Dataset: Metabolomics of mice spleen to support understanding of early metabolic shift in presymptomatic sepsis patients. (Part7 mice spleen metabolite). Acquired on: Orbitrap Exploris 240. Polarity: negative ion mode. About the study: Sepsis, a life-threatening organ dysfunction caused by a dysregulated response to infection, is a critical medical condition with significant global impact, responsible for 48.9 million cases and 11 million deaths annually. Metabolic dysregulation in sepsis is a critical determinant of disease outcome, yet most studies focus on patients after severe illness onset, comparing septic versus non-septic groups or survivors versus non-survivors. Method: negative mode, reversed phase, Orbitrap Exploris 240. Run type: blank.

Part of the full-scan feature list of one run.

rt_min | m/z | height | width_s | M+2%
14.79 | 175.962 | 6.4e4 | 16 | -
14.79 | 228.897 | 3.4e4 | 8 | -
14.79 | 365.885 | 3.3e4 | 9 | -
14.79 | 236.879 | 3.3e4 | 7 | -
14.79 | 181.907 | 3.0e4 | 4 | -
14.80 | 414.851 | 3.8e4 | 10 | -
14.80 | 246.908 | 3.4e4 | 5 | -
14.80 | 189.940 | 3.2e4 | 10 | -
14.80 | 597.791 | 3.0e4 | 5 | -
14.80 | 220.945 | 3.0e4 | 11 | -
14.80 | 128.871 | 2.9e4 | 5 | -
14.80 | 204.974 | 2.8e4 | 12 | -
14.80 | 641.777 | 2.6e4 | 4 | -
14.81 | 579.812 | 3.4e4 | 16 | -
14.81 | 535.807 | 3.2e4 | 11 | -
14.81 | 172.830 | 3.1e4 | 12 | -
14.81 | 321.872 | 3.0e4 | 6 | -
14.81 | 455.786 | 2.8e4 | 4 | -
14.82 | 167.924 | 2.7e4 | 9 | -
14.82 | 456.132 | 2.7e4 | 7 | -
14.82 | 388.889 | 2.6e4 | 5 | -
14.82 | 135.895 | 2.2e4 | 4 | -
14.83 | 538.801 | 4.6e4 | 13 | -
14.85 | 690.750 | 2.8e4 | 5 | -
14.85 | 172.894 | 2.7e4 | 9 | -
14.85 | 230.905 | 2.3e4 | 7 | -
14.87 | 404.954 | 3.7e4 | 8 | -
14.87 | 114.949 | 3.5e4 | 8 | -
14.87 | 321.889 | 3.5e4 | 7 | -
14.87 | 154.974 | 3.4e4 | 9 | -
14.87 | 238.858 | 3.2e4 | 4 | -
14.87 | 474.781 | 3.1e4 | 9 | -
14.88 | 276.896 | 3.4e4 | 11 | -
14.88 | 790.696 | 3.2e4 | 4 | -
14.88 | 778.710 | 2.8e4 | 5 | -
14.89 | 181.907 | 3.2e4 | 5 | -
14.89 | 294.880 | 3.0e4 | 5 | -
14.90 | 206.855 | 3.7e4 | 19 | -
14.90 | 186.934 | 3.0e4 | 17 | -
14.90 | 181.977 | 2.8e4 | 9 | -
14.91 | 407.879 | 3.9e4 | 7 | -
14.91 | 754.076 | 3.8e4 | 5 | -
14.91 | 319.890 | 2.7e4 | 6 | -
14.91 | 199.894 | 2.6e4 | 7 | -
14.92 | 166.994 | 3.6e4 | 31 | -
14.92 | 426.103 | 3.1e4 | 5 | -
14.95 | 425.170 | 3.7e4 | 11 | -
